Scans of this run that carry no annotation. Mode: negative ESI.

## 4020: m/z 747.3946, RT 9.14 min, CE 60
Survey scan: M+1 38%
68.996 100
112.986 54
78.959 19
96.970 15

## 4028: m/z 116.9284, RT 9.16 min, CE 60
116.929 100
99.926 88

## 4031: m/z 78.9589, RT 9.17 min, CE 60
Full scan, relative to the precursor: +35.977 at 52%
78.959 100
62.964 1

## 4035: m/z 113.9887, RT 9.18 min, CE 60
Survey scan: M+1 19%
68.996 100
69.999 92
113.989 4

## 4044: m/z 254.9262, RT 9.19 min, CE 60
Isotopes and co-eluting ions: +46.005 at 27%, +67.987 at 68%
78.959 100
186.939 28
184.002 4

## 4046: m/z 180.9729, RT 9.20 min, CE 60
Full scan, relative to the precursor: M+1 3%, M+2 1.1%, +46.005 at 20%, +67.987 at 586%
68.996 100
112.986 45
86.986 23

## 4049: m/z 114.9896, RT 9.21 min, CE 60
68.996 100
97.931 26
99.926 4

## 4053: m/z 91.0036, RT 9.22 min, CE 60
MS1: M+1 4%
58.097 100
78.426 90
85.441 84
64.421 79
52.540 74

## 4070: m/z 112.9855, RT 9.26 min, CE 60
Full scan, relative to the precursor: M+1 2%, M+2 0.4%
68.996 100

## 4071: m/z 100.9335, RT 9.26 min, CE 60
100.934 100
83.931 18

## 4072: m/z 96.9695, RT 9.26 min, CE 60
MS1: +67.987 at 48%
78.959 100
96.970 9

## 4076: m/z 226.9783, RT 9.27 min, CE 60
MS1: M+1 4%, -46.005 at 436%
68.996 100
78.959 75
112.986 35
130.984 31
136.932 27
102.989 22
164.927 18
158.979 16
180.922 12
86.994 11
70.999 5
114.989 4

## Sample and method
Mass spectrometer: Thermo Q Exactive Orbitrap
Run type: pooled QC
Method: negative mode
Run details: chromatography: Reversed phase; ACQUITY UPLC BEH C18 (100 x 2.1mm,1.7um); material: Plant
Study: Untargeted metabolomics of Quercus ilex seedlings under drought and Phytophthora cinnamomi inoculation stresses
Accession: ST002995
